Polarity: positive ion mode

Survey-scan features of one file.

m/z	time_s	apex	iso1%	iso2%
100.509	7	4.9e1	-	-
182.971	11	2.1e1	-	-
125.972	11	2.0e1	-	-
154.971	13	4.5e1	-	-
137.966	13	2.6e1	-	-
182.967	19	2.9e1	-	-
297.086	20	2.5e1	-	-
186.975	24	9.1e1	-	-
147.959	27	2.5e1	-	-
297.095	31	2.4e1	-	-
158.968	32	5.7e1	-	-
140.956	33	2.0e1	-	-
114.962	34	2.5e1	-	-
139.993	36	4.8e1	-	-
146.170	42	2.3e2	10	-
129.143	42	3.9e1	-	-
110.007	43	6.5e2	-	-
198.944	43	4.9e2	23	-
214.923	43	3.0e2	-	-
182.967	43	2.8e2	-	-
125.990	43	2.1e2	-	-
223.995	43	2.1e2	-	-
111.013	43	2.0e2	-	-
442.891	43	2.0e2	-	-
112.011	43	1.9e2	-	-
458.868	43	1.7e2	-	-
183.970	43	9.7e1	-	-
400.918	43	7.8e1	-	-
151.040	43	7.1e1	-	-
131.132	45	2.4e2	-	-
122.927	47	6.3e2	-	-
175.122	50	8.7e2	-	-
185.037	50	8.7e2	-	-
174.901	50	1.2e2	-	-
130.052	52	4.5e2	-	-
104.109	52	2.8e2	-	-
159.081	52	1.3e2	-	-
176.108	52	1.3e2	-	-
297.090	53	2.4e1	-	-
263.095	54	8.4e1	-	-
234.022	55	1.7e3	-	-
342.140	55	8.3e2	-	-
116.071	55	5.7e2	-	-
431.087	55	4.0e2	-	-
236.026	55	2.9e2	-	-
197.073	55	2.6e2	-	-
198.067	55	2.1e2	-	-
576.150	56	9.5e2	-	-
147.079	56	4.8e2	-	-
343.133	56	2.7e2	-	-
127.042	56	6.0e1	-	-
145.054	56	2.8e1	-	-
381.085	57	1.5e3	20	14
396.067	57	2.1e2	-	-
513.982	57	1.9e2	-	-
476.022	57	1.5e2	-	-
692.094	57	3.6e1	-	-
176.115	57	3.5e1	-	-
263.022	58	2.5e2	-	-
118.090	60	5.5e1	-	-
230.996	61	2.0e1	-	-
231.984	67	3.6e1	-	-
277.041	67	3.6e1	-	-
184.990	71	5.7e1	-	-
175.124	71	2.9e1	-	-
142.997	72	2.3e1	-	-
140.998	74	4.5e1	-	-
212.062	75	1.1e2	-	-
142.993	75	2.7e1	-	-
118.090	77	8.4e1	-	-
309.008	77	5.2e1	-	-
174.084	77	1.9e1	-	-
277.038	79	1.1e2	-	-
186.986	79	4.4e1	-	-
147.080	81	7.6e1	-	-
141.963	81	3.4e1	-	-
195.933	82	2.1e1	-	-
169.040	83	2.5e1	-	-
157.980	86	1.2e2	-	-
150.062	86	5.5e1	-	-
159.975	86	5.1e1	-	-
200.981	86	3.3e1	-	-
133.036	86	2.6e1	-	-
309.103	87	3.6e2	-	-
310.097	87	2.0e2	-	-
179.055	87	1.3e2	-	-
503.162	87	5.5e1	-	-
162.028	87	2.1e1	-	-
482.122	88	5.1e1	-	-
123.057	88	3.7e1	-	-
364.021	88	3.1e1	-	-
745.158	89	5.1e1	-	-
289.986	89	2.9e1	-	-
491.993	90	3.4e1	-	-
493.988	91	3.2e2	-	-
196.054	91	2.6e2	-	-
358.107	91	2.0e2	-	-
495.987	91	1.9e2	15	24
931.055	91	5.0e1	-	-
178.041	91	4.7e1	-	-
